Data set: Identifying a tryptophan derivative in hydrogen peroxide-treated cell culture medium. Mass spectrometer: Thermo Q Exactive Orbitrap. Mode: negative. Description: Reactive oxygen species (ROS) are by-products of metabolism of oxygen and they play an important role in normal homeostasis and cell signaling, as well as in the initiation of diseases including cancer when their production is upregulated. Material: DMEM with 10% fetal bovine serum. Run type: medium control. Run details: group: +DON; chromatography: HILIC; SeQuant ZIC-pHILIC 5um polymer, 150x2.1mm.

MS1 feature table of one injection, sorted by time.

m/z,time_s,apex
314.966,777,4.4e4
316.972,777,3.2e4
317.983,777,2.8e4
208.084,779,7.5e4
98.966,780,1.6e5
289.033,780,6.5e4
266.088,780,3.4e4
74.024,781,5.4e4
146.009,781,2.4e4
535.039,783,1.8e5
538.049,783,6.2e4
325.077,783,4.8e4
183.974,783,4.0e4
136.862,783,2.6e4
321.064,783,2.2e4
283.525,784,1.5e5
114.935,784,1.2e5
435.126,784,1.2e5
587.031,784,7.0e4
96.986,784,5.8e4
168.990,784,3.5e4
685.009,784,2.8e4
219.048,784,2.6e4
487.120,784,2.6e4
590.042,784,2.6e4
242.052,784,2.3e4
161.045,786,1.8e5
98.966,786,1.6e5
359.120,786,1.6e5
174.937,786,1.2e5
235.013,786,1.0e5
283.030,786,8.7e4
98.955,786,8.6e4
219.036,786,8.4e4
263.039,786,7.7e4
196.894,786,4.8e4
362.997,786,4.7e4
98.973,786,4.2e4
372.052,786,3.9e4
139.006,786,3.9e4
272.924,786,3.8e4
125.023,786,3.5e4
176.943,786,3.2e4
643.027,786,3.1e4
241.030,786,3.0e4
564.804,786,2.4e4
201.038,787,1.8e5
83.024,787,1.5e5
215.032,787,1.2e5
285.019,787,5.1e4
179.012,787,5.1e4
217.029,787,3.3e4
141.018,787,2.3e4
107.035,789,2.4e5
299.015,789,1.5e5
236.903,789,9.2e4
367.106,789,7.6e4
175.946,789,5.6e4
200.986,789,4.9e4
191.019,789,3.6e4
360.011,789,3.4e4
99.008,789,3.1e4
255.913,789,2.9e4
161.008,790,1.7e5
314.880,790,1.7e5
361.008,790,1.2e5
355.011,790,1.0e5
170.996,790,5.9e4
334.880,790,5.6e4
198.004,790,4.2e4
314.980,790,2.9e4
320.997,790,2.8e4
396.992,790,2.5e4
91.039,791,6.7e4
292.924,791,5.5e4
332.891,791,2.3e4
314.906,793,5.5e4
193.065,794,1.9e5
272.000,794,6.5e4
96.986,794,6.3e4
192.061,794,2.5e4
253.924,795,5.4e4
336.888,795,3.0e4
198.917,795,2.7e4
96.985,797,5.4e4
356.862,797,2.4e4
216.928,798,1.6e5
136.949,798,7.3e4
276.007,798,6.1e4
196.928,798,5.0e4
276.895,798,3.8e4
254.921,798,3.3e4
330.902,799,2.0e5
312.891,799,1.5e5
348.912,799,1.0e5
270.935,799,4.0e4
408.879,799,3.5e4
426.890,799,3.2e4
390.869,799,2.6e4
313.891,799,2.4e4
